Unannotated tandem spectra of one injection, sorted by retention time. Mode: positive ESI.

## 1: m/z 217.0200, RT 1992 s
#mz;Int.
200.1040;10
199.1956;95
187.1633;3
182.0939;3
176.0262;17
175.1483;6
173.0849;22
161.1625;3
158.9003;2
158.0337;45
157.1208;100
156.0749;11
155.0872;18
147.1293;5
95.0063;2
93.0835;4
74.0816;3

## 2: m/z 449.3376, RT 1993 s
#mz;Int.
433.1398;12
432.2177;22
431.3689;100
421.5143;7
414.5081;4
413.4294;13
407.3342;6
405.2574;8
393.2120;64
391.2657;23
389.3308;21
365.2830;7
364.0919;7
361.4034;6
337.1444;5
335.2621;5
229.1777;4
109.0571;5

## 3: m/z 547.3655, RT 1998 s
#mz;Int.
530.4355;96
529.3510;100
519.3431;11
511.5016;29
503.8878;13
503.0300;11
490.3152;18
489.3759;22
487.2557;40
486.1274;9
484.4695;16
473.2601;11
463.1373;34
462.1176;19
459.3391;11
427.1513;9
407.3449;14
139.0859;8

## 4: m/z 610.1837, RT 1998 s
#mz;Int.
489.0538;2
418.9940;8
415.0354;9
400.9839;10
355.0692;100
344.9756;5
299.0610;22
285.0089;29
281.0504;13
239.0944;15
225.0421;2
221.0839;26
167.0549;5
149.0445;17

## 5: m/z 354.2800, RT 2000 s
#mz;Int.
337.2650;40
336.3391;18
326.3579;16
295.3080;4
267.0379;2
175.0638;71
103.0493;100

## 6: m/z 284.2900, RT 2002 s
#mz;Int.
267.0677;57
266.1440;100
256.1796;13
248.2935;20
242.2285;15
227.1174;11
226.2549;14
225.2145;13
224.0761;31
214.2221;8
212.1528;10
209.0831;12
202.1223;23
193.0186;7
170.1834;8
166.0981;20
157.1078;7
138.0645;6

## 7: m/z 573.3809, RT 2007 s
#mz;Int.
566.8770;10
564.9823;11
563.9840;10
556.5338;37
555.5838;100
554.5529;52
538.6516;10
530.9146;16
529.9291;10
529.2576;25
516.2468;15
515.4713;22
513.2942;27
489.2179;13
487.9281;29
457.1338;13
415.3237;11
358.1134;12

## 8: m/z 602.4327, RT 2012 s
#mz;Int.
593.9461;13
585.4385;88
584.4155;67
571.5480;6
567.5017;11
566.3563;7
545.5541;9
544.5121;12
543.3779;18
542.1627;11
540.3740;8
518.1047;7
517.2647;22
515.4083;100
502.9603;8
501.4429;7
483.2117;8
403.4023;6

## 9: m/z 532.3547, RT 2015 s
#mz;Int.
523.6485;15
515.4410;100
514.4836;50
513.7335;8
503.3065;7
497.4135;7
489.2433;15
488.0965;10
476.3972;37
475.5159;27
474.2168;9
473.1475;25
472.3469;17
471.4904;9
469.5537;8
448.1718;20
447.2951;33
445.4461;7

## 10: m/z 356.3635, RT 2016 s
#mz;Int.
339.2208;50
338.3053;100
328.3002;11
325.8330;7
324.3809;6
315.2133;7
314.2182;5
311.1874;6
310.1965;5
297.1916;12
296.0643;16
295.3161;7
292.8983;6
271.0826;5
177.1396;5
104.0800;7
103.1142;7
90.1102;20

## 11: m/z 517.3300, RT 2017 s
#mz;Int.
517.3330;10
461.2713;61
460.2681;16
405.2084;100
404.2058;60
403.2020;9
349.1459;13
348.1432;12
347.1392;4

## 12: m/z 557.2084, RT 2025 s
#mz;Int.
549.0848;3
548.3048;3
540.2348;100
539.5598;53
538.2661;9
499.3632;4
497.0037;4
472.1677;3
371.3697;6
340.0414;15
183.1705;12

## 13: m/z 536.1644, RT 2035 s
#mz;Int.
503.1075;3
415.0355;43
359.0277;17
344.9757;21
341.0170;7
326.9649;3
299.0610;100
281.0504;59
239.0942;6
225.0424;3
223.0630;10
221.0837;10
167.0550;17
149.0445;49

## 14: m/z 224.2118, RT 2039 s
#mz;Int.
207.2631;17
206.1359;17
189.1403;2
182.2308;7
178.2228;6
166.1880;5
165.1422;2
164.2144;9
153.2027;5
152.1895;100
141.1410;9
138.1447;79
127.1157;9
125.1211;14
124.0627;95
112.1049;5
110.1043;30

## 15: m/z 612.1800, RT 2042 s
#mz;Int.
420.9893;11
417.0329;12
402.9814;12
357.0665;100
356.0695;36
355.0690;55
301.0573;14
299.0606;17
287.0059;17
286.0091;10
285.0090;25
283.0477;8
281.0501;11
239.0943;16
223.0804;11
222.0836;9
221.0837;27
149.0445;22

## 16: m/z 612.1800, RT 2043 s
#mz;Int.
595.4554;11
594.5924;10
593.7744;4
579.2111;7
577.6304;3
554.1489;2
552.5774;4
527.2272;4
373.0954;4
371.1644;3
358.1937;2
357.0973;100
356.0667;31
355.0947;51
283.0459;3
281.0972;4
221.0947;4

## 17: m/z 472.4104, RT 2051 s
#mz;Int.
465.3668;10
456.3188;71
455.2846;100
437.1504;9
428.4807;10
417.2315;72
415.3108;17
414.2302;16
413.2439;15
397.3979;8
389.0951;22
387.8969;12
357.1012;18
354.2488;8
347.2986;32
346.2343;31
341.1818;12
235.2566;10

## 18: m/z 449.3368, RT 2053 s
#mz;Int.
440.9158;5
433.1653;17
432.1558;8
431.3809;100
421.3726;4
405.2665;5
393.2121;5
389.3335;26
375.4377;6
371.3813;4
365.7128;4
361.2972;8
337.2666;4
329.0812;7
191.1434;4
181.2118;4
151.1994;5
137.1593;4

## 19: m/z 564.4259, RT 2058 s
#mz;Int.
555.8795;6
548.1984;8
547.3813;100
546.6006;54
545.8204;9
529.3314;5
528.4890;10
516.5211;5
506.5254;11
505.2198;10
504.2532;14
480.2227;6
479.4909;9
451.3768;6
424.9881;4
424.1305;8
370.3401;12
122.9908;5

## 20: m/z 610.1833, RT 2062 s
#mz;Int.
489.0562;2
418.9949;8
415.0358;10
400.9841;10
373.0803;2
355.0695;100
344.9758;5
299.0612;22
285.0091;29
281.0507;13
239.0945;16
225.0422;2
221.0840;26
167.0552;5
149.0446;16

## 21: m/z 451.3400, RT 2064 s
#mz;Int.
434.4135;13
433.4048;100
415.4047;9
410.3262;6
405.3634;5
397.3012;4
392.3141;14
391.2855;16
375.4427;6
369.1724;4
367.2070;5
353.2836;6
349.2271;4
319.2713;4
255.2974;4
195.2164;3
151.1966;3
123.1291;7

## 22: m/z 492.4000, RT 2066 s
#mz;Int.
483.7192;15
475.2017;100
474.3715;96
457.3902;24
450.8611;20
449.3899;10
435.3130;13
433.3050;36
432.0724;53
417.7085;11
407.9658;12
407.2342;33
403.2090;9
393.3345;11
377.1767;11
374.3157;12
343.2581;10
285.1663;10

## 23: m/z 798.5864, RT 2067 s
#mz;Int.
782.5394;17
781.8790;15
780.7722;100
763.4666;17
755.6757;14
754.6971;26
743.8472;13
740.6677;30
739.6609;97
737.4553;12
717.0448;12
714.1080;46
711.5935;16
657.5038;24
613.4796;14
599.7738;13
591.6292;17
530.3667;14

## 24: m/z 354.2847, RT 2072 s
#mz;Int.
337.2579;36
326.3766;18
318.3777;4
267.1584;3
175.1146;57
103.0627;100
88.1034;3

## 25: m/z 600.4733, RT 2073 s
#mz;Int.
584.5223;6
583.3737;100
582.3968;52
565.0966;9
558.3330;8
556.3242;14
544.4637;8
542.4284;10
540.3245;7
516.2181;13
515.1187;21
502.6048;15
468.4882;6
415.2853;36
413.2708;7
329.2877;7
327.2225;9
264.3191;7

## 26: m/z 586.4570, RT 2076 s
#mz;Int.
576.9550;14
569.4619;78
568.4166;100
557.5785;20
550.5408;26
548.6821;13
542.7356;17
529.3220;10
527.0268;40
523.1674;15
506.4785;14
502.1115;31
501.1608;18
489.6685;13
474.4262;9
448.3994;10
383.6688;17
289.2708;11

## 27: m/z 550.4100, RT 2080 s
#mz;Int.
421.2499;16
377.9011;23
374.8310;17
311.2932;37
303.8401;19
268.1030;100
261.0316;15
221.0834;30
149.0447;24
136.0612;59
128.9527;26

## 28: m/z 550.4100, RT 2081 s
#mz;Int.
541.6036;23
533.4194;92
532.4262;100
515.0509;32
513.0668;13
509.2670;22
507.0600;17
497.3875;17
492.3094;24
491.0939;30
490.1359;15
487.2826;23
468.1227;12
465.8362;23
465.0403;36
437.3096;10
295.2852;11
268.1694;22

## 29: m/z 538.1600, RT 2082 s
#mz;Int.
478.8663;21
419.8515;100
417.0337;31
360.8380;29
346.9734;39
344.9747;16
322.9141;40
304.9033;23
301.0582;89
300.0620;40
299.0610;75
283.0479;48
282.0515;20
281.0503;43
263.9005;21
167.0550;29
151.0411;20
149.0445;91

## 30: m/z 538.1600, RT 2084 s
#mz;Int.
521.0986;100
519.5525;3
505.1103;33
478.4095;3
477.6696;3
419.8952;2
283.0319;11
282.0406;4
281.0141;8

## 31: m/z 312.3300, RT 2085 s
#mz;Int.
295.2450;59
294.2948;100
276.2396;34
271.1057;18
270.2847;24
269.0351;11
268.1017;21
267.2077;13
256.2241;27
255.2914;13
254.2999;13
252.2216;27
234.2459;18
228.2460;13
226.9031;43
213.1986;13
168.0839;15
157.1524;11

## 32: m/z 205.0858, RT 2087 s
#mz;Int.
188.2222;53
187.1607;59
176.0398;7
175.0917;9
164.0026;17
163.0585;100
161.0988;17
149.0210;94
145.0360;7
135.1413;12
121.0912;12
104.1127;13

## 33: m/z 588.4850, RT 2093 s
#mz;Int.
572.5776;13
571.4437;64
570.4477;100
552.4869;26
545.2609;26
531.5706;11
530.4797;42
529.3412;16
528.2166;17
526.4381;13
525.2354;14
515.2970;19
503.9331;21
503.1762;52
488.3723;11
477.6709;11
469.4424;18
396.3145;10

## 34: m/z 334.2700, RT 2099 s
#mz;Int.
334.2719;100
221.0205;3
137.0208;3
128.9532;11
95.9654;3
90.8714;4

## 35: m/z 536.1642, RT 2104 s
#mz;Int.
503.1061;3
476.8693;2
417.8563;2
415.0354;44
359.0275;16
355.0691;2
344.9756;22
341.0163;7
326.9640;3
299.0609;100
281.0503;57
239.0943;7
225.0420;4
223.0629;10
221.0836;10
167.0549;18
149.0444;50

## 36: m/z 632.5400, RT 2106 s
#mz;Int.
617.5892;4
615.4324;3
614.5148;6
560.6512;3
521.3150;3
520.4705;100
519.4644;54
518.5628;4
478.5130;7
477.5150;14
476.5103;8
365.3606;2
364.2920;3

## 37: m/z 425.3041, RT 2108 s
#mz;Int.
408.3868;5
407.3225;30
397.3329;7
389.2522;4
381.3405;4
369.2353;100
368.2550;4
367.3046;4
365.2332;10
351.3406;4
341.1854;27
323.2108;6
313.2260;7
285.2113;4
267.2008;7
245.1518;5
233.0225;6
219.1483;7

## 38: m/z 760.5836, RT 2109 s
#mz;Int.
743.7172;14
742.5483;9
700.4703;3
675.2045;3
617.5577;5
602.6806;2
575.5242;9
506.0614;3
505.1454;8
504.1825;10
499.4046;3
431.1523;5
429.1254;2
283.0778;4
282.0692;4
281.0722;9
185.0490;3
183.9891;100

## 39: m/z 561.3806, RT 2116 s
#mz;Int.
544.4039;25
543.4099;100
525.7729;10
520.1899;10
517.7104;12
504.4901;16
503.3299;31
502.1581;10
501.3300;17
499.4041;12
477.0902;21
476.1141;18
474.4846;8
462.3867;11
461.0833;9
444.4079;9
431.2993;9
171.0773;8

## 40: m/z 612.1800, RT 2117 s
#mz;Int.
420.9912;11
417.0325;12
402.9820;14
357.0667;100
356.0694;41
355.0695;61
301.0579;21
300.0621;11
299.0607;21
287.0061;27
286.0100;15
285.0089;37
283.0467;11
281.0505;12
239.0941;18
223.0806;13
221.0840;36
149.0445;35

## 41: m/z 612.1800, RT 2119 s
#mz;Int.
597.6386;3
595.5303;8
594.6959;11
593.5883;6
579.2255;11
556.4178;3
552.1334;4
527.3033;3
491.1456;4
372.1849;3
371.1091;4
357.8623;3
357.0977;100
356.1041;37
355.0908;48
283.1350;3
281.1237;4
221.0908;4

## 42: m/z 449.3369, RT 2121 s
#mz;Int.
433.1198;5
432.2962;7
431.3317;100
414.2606;4
413.4302;8
403.3586;3
393.3366;5
391.3345;16
390.2279;5
389.3941;24
387.2161;3
375.3104;5
365.0388;9
364.0471;7
345.2853;4
329.1177;3
151.1902;4
109.0891;3

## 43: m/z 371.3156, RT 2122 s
#mz;Int.
353.3253;4
353.0443;2
335.3121;4
329.3237;6
329.0061;5
310.9961;6
268.9497;7
195.0355;100
116.9677;22
111.1165;3
110.1044;2
109.1010;3
98.1045;2
97.1010;6
96.0887;2
95.0854;5

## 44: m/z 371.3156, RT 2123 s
#mz;Int.
355.1439;2
353.3287;28
335.4112;11
329.1432;11
259.1370;100
241.1576;28
147.0397;23
129.0161;27
111.0534;4

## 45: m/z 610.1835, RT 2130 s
#mz;Int.
489.0531;2
418.9938;9
415.0350;10
400.9838;10
355.0690;100
344.9757;5
299.0608;21
285.0088;28
281.0501;12
239.0943;15
225.0426;2
221.0837;26
167.0549;6
149.0444;16

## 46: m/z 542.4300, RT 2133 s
#mz;Int.
525.3630;17
524.3737;8
507.4361;7
499.3447;5
495.3622;5
457.4861;3
424.4426;4
423.4793;3
368.3814;2
367.3166;4
343.2804;5
342.3595;94
341.3677;100
340.4081;48
302.2967;4
300.3677;4
285.2837;5
284.3461;2

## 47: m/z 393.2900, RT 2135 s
#mz;Int.
376.3187;26
375.3520;100
357.4391;23
337.3324;13
335.3340;40
281.2400;69
280.2248;41
279.2202;11
263.2312;11
168.0988;10
167.0774;12
155.1075;14
151.1348;26
150.1147;45
148.9904;30
114.0874;14
113.1263;24
71.0771;11

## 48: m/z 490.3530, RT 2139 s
#mz;Int.
473.9104;5
473.3078;100
472.4335;16
455.3731;21
454.5005;5
447.0937;2
446.2979;3
430.4455;4
405.0544;5
391.3190;4
371.2472;6
329.1317;15
273.1505;2
151.0850;8

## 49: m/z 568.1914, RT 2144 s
#mz;Int.
561.0043;5
559.7062;5
557.4969;5
551.5056;40
550.4632;33
549.5458;20
533.3475;11
532.4268;5
525.2633;6
519.1630;100
511.2681;10
510.3470;8
508.4344;15
507.7414;6
505.2950;7
484.1479;14
483.1717;18
371.1003;44

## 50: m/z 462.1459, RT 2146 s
#mz;Int.
446.0513;3
445.1498;100
444.5179;15
405.2946;2
404.2934;2
402.1523;2
388.3336;2
377.0825;4

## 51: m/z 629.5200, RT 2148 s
#mz;Int.
612.4933;4
611.3905;6
599.6205;5
594.4246;2
569.3024;2
544.2518;3
543.4929;19
518.5685;7
517.4504;100
500.4914;2
490.5715;2
487.5507;7
476.5184;2
475.5517;5
461.4302;4
431.3241;18
364.2956;3

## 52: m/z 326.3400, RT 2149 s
#mz;Int.
326.3367;100
309.2980;17
308.3064;37
306.9716;2
292.3580;3
290.3161;19
284.2468;21
263.0031;2
252.2152;2
251.0880;7
250.3001;3
242.2896;3
225.2070;2
220.2536;3
150.1913;2
149.0948;3
123.0773;2
110.1195;2

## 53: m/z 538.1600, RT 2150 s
#mz;Int.
478.8640;43
419.8512;100
417.0332;55
361.0241;23
360.8383;27
346.9727;35
344.9741;14
322.9143;35
304.9038;21
301.0582;91
300.0619;42
299.0607;82
283.0473;56
282.0511;21
281.0502;51
167.0548;28
151.0411;22
149.0445;88

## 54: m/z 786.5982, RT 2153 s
#mz;Int.
769.5616;12
768.5444;21
742.1526;5
728.7058;5
726.1288;8
724.4763;4
720.2955;3
704.4515;5
701.5706;7
674.5409;3
667.4097;3
601.6519;14
598.5142;4
567.4193;3
522.4895;3
484.4252;5
403.2706;3
183.9543;100

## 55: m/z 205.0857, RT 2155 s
#mz;Int.
188.1345;23
177.0799;13
165.9901;7
164.1624;33
163.0979;34
149.1317;100
145.0661;6
139.1684;9
136.1326;3
132.1429;12
105.0623;9
104.1435;5

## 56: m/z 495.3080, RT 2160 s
#mz;Int.
486.9817;28
478.3361;44
477.3695;100
460.2472;11
459.4023;19
454.1042;14
453.2335;14
451.2353;16
449.4562;12
439.4524;11
437.3169;18
436.1536;19
435.3506;43
432.1486;10
409.8337;14
395.2688;12
365.1274;10
301.2279;17

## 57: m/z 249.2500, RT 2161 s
#mz;Int.
232.1305;4
231.0490;14
193.1850;2
192.0891;4
189.1706;4
176.1752;2
161.1455;3
132.0878;100
118.0877;29

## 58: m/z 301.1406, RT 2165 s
#mz;Int.
293.2607;49
282.9784;100
270.1944;19
265.2744;13
255.2727;18
244.1931;15
241.1487;26
231.2268;22
227.2379;39
223.1147;14
218.1902;8
202.1833;24
197.1705;25
189.1989;12
179.1091;11
163.0984;25
157.1545;7
153.1901;10

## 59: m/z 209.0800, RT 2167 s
#mz;Int.
192.0998;10
191.0178;100
181.0163;2
173.1012;5
168.0207;5
167.1028;57
165.1818;4
152.0926;18
151.0595;14
149.9138;4
149.0008;79
138.1820;3
135.0803;4
123.0594;5

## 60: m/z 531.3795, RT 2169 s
#mz;Int.
522.5194;9
514.3784;15
513.5098;100
496.1868;10
489.4324;11
488.2442;7
487.2947;18
475.3507;17
473.5763;14
472.3209;9
471.2900;28
469.4109;8
447.0977;21
446.2289;18
419.0940;9
417.1521;10
411.2984;6
371.2771;9

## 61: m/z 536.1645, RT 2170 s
#mz;Int.
503.1056;3
476.8698;3
417.8555;3
415.0353;45
359.0272;16
355.0695;3
344.9754;21
341.0164;8
326.9639;3
311.2936;3
299.0609;100
281.0503;58
239.0942;7
225.0422;3
223.0629;10
221.0837;11
167.0549;19
149.0444;51

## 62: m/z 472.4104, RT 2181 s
#mz;Int.
463.5169;9
455.3052;100
454.1850;46
437.2162;13
429.2164;9
428.3617;6
417.3252;12
415.2135;8
413.2956;15
412.2125;13
409.2281;6
395.1734;6
388.0781;10
387.1498;22
357.3572;6
341.2201;4
248.2031;5
103.0894;6

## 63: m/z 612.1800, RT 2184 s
#mz;Int.
420.9911;14
417.0339;13
402.9821;15
357.0664;100
356.0696;35
355.0692;56
301.0581;17
299.0609;22
287.0059;24
286.0088;14
285.0090;31
283.0476;10
281.0509;9
239.0940;18
223.0797;13
221.0838;33
167.0551;9
149.0444;25

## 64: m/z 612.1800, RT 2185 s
#mz;Int.
595.3106;11
594.5722;6
593.9290;5
579.3046;7
568.2416;3
527.1806;6
491.1402;3
373.1903;7
370.8513;3
357.6876;5
357.0465;100
356.0535;37
355.0740;63
283.0564;4
281.1319;4
267.0546;3
223.1241;3
221.0946;7

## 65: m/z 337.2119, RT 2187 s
#mz;Int.
320.3437;30
319.3075;100
294.8061;7
293.2284;8
291.2835;6
281.3131;7
279.2026;11
278.1379;9
277.3363;19
253.1643;5
252.1379;5
225.2090;6
217.1218;5
203.1686;5
151.1420;13
137.1328;6
127.0800;12
94.9697;6

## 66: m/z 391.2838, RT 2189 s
#mz;Int.
373.2790;3
279.1256;100
261.0808;17
166.9775;20
148.9488;94
113.0676;33
71.0635;13

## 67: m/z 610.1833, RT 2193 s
#mz;Int.
418.9940;18
415.0349;10
400.9841;22
373.0789;2
359.0263;3
355.0692;100
344.9758;18
339.0360;2
299.0609;48
285.0089;99
281.0502;31
268.9777;4
266.9981;5
239.0943;30
225.0421;9
221.0838;55
167.0550;16
149.0445;45

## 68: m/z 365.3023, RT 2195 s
#mz;Int.
365.2993;80
348.2059;15
347.2232;100
329.3195;15
323.2914;8
319.3613;14
307.1818;10
305.1303;12
295.2797;8
280.0333;7
267.2990;10
239.2356;14
221.1869;7
207.0823;7
179.2069;10
165.1169;9
151.1736;7
123.1588;8

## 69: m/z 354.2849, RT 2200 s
#mz;Int.
337.2470;33
336.3509;17
267.1191;2
175.0586;66
118.0740;3
103.0476;100

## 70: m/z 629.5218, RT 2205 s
#mz;Int.
629.5211;100
614.4985;2
557.4776;1
543.4604;8
517.3966;37
500.4049;1
487.3990;2
475.3988;7
461.3338;3
431.3363;19
364.2804;1
363.2736;2

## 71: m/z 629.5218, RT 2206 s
#mz;Int.
599.6119;2
543.5165;15
518.1833;5
517.4413;100
487.4540;8
475.4664;7
461.4032;5
431.3511;21
364.3299;4

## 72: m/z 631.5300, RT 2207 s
#mz;Int.
631.5371;17
613.4018;3
545.4882;16
544.5057;5
520.0570;8
519.4010;100
518.4183;53
517.4683;7
489.4288;5
488.4734;3
477.4319;7
476.4653;6
463.4056;3
462.4094;3
433.3490;13
432.3178;11
431.3330;4
365.3334;3

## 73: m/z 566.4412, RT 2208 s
#mz;Int.
549.5479;100
548.6425;98
547.8986;13
531.4913;22
530.5571;25
523.2621;12
522.1825;27
511.4007;23
509.3463;13
508.4826;26
507.3843;27
506.5393;25
505.7534;11
481.3206;35
478.2886;13
455.7071;15
447.2103;11
369.3799;49

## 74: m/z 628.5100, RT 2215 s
#mz;Int.
613.5201;3
611.5264;8
610.5588;24
598.5110;40
568.3860;3
543.4206;11
542.4484;100
517.4182;15
516.4694;5
512.4400;2
501.4693;6
487.5309;3
475.4769;21
474.3631;4
473.3852;6
431.3420;7

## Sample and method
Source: Homo sapiens
Acquired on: LTQ Orbitrap Velos
Study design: Primary human airway epithelial cells were infected with icMERS-CoV or mock-infected and collected over a time course (0 to 48 h) for lipidomics. The design allows comparison of infected versus mock cells at matched time points.
Material: primary human airway epithelial cells
Extract: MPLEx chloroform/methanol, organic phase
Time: 36 h
Method: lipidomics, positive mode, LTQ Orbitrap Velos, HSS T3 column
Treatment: mock infection
Title: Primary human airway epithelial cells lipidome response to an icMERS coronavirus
